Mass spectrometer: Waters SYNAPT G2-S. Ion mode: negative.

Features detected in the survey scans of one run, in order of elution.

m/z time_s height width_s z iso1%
231.992 104 1.3e3 12 - -
166.051 104 1.2e3 9 - -
425.073 105 7.0e3 4 - -
478.026 105 6.5e3 3 - -
347.144 105 5.5e3 5 - -
151.040 105 4.9e3 6 - -
277.083 105 4.6e3 5 - -
285.024 105 4.4e3 4 - -
466.056 105 4.3e3 5 - -
241.035 105 3.4e3 4 - -
331.100 105 2.5e3 6 - -
377.106 105 2.4e3 11 - -
103.004 105 2.1e3 10 - -
340.067 105 2.0e3 15 - -
533.145 105 1.9e3 7 - -
157.014 105 1.6e3 11 - -
445.095 105 1.4e3 11 - -
169.050 105 1.2e3 15 - -
289.086 105 1.0e3 6 - -
344.097 105 1.0e3 11 - -
117.019 105 9.5e2 5 - -
358.056 105 8.8e2 11 - -
187.108 106 7.2e3 5 - -
139.040 106 6.4e3 8 - -
162.023 106 5.3e3 8 - -
276.053 106 5.1e3 4 - -
232.027 106 4.9e3 5 - -
320.079 106 4.8e3 4 1 27
278.069 106 4.5e3 13 - -
265.002 106 4.3e3 4 - -
393.047 106 3.8e3 3 - -
435.020 106 3.3e3 4 - -
218.012 106 3.2e3 6 - -
273.108 106 3.1e3 5 - -
262.038 106 2.7e3 4 - -
468.070 106 2.6e3 3 - -
258.007 106 2.4e3 8 - -
496.066 106 2.2e3 4 - -
373.112 106 2.1e3 16 - -
222.973 106 1.9e3 4 - -
366.081 106 1.7e3 13 - -
288.108 106 1.7e3 9 - -
349.112 106 1.5e3 11 - -
363.037 106 1.4e3 6 - -
180.066 106 9.8e2 12 - -
431.116 106 9.1e2 5 - -
250.001 107 5.2e3 3 - -
605.130 107 4.5e3 5 - -
310.096 107 4.2e3 3 - -
345.081 107 3.7e3 5 - -
323.133 107 3.3e3 4 - -
143.035 107 3.1e3 4 - -
307.047 107 2.9e3 3 - -
175.061 107 2.8e3 5 - -
429.101 107 2.5e3 5 - -
234.008 107 2.4e3 6 - -
200.092 107 2.2e3 8 - -
466.096 107 2.2e3 6 - -
439.087 107 2.0e3 4 - -
437.036 107 1.9e3 7 - -
292.085 107 1.8e3 12 - -
275.070 107 1.8e3 10 - -
358.112 107 1.8e3 5 - -
443.117 107 1.8e3 9 - -
150.056 107 1.7e3 9 - -
364.103 107 1.6e3 8 - -
198.076 107 1.5e3 6 - -
383.117 107 1.5e3 5 - -
283.129 107 1.4e3 7 - -
444.057 107 1.4e3 4 - -
296.079 107 1.4e3 7 - -
411.056 107 1.2e3 5 - -
363.088 107 9.5e2 9 - -
329.084 108 6.4e3 5 - -
337.026 108 5.4e3 6 - -
266.069 108 5.1e3 5 - -
350.053 108 4.1e3 4 - -
407.025 108 4.1e3 5 - -
343.102 108 4.0e3 5 - -
403.121 108 3.8e3 5 - -
172.061 108 3.7e3 5 - -
287.075 108 3.5e3 7 - -
359.095 108 3.4e3 8 - -
236.059 108 3.3e3 6 - -
297.057 108 2.8e3 3 - -
371.057 108 2.5e3 7 - -
301.139 108 2.4e3 8 - -
245.971 108 2.3e3 6 - -
539.108 108 2.3e3 4 - -
227.056 108 2.1e3 8 - -
314.135 108 2.1e3 5 - -
169.014 108 2.0e3 9 - -
178.984 108 1.8e3 6 - -
196.061 108 1.8e3 4 - -
211.027 108 1.7e3 5 - -
127.040 108 1.5e3 5 - -
352.065 108 1.5e3 15 - -
178.051 108 9.9e2 6 - -
264.080 109 7.6e3 4 - -
325.095 109 6.9e3 4 - -
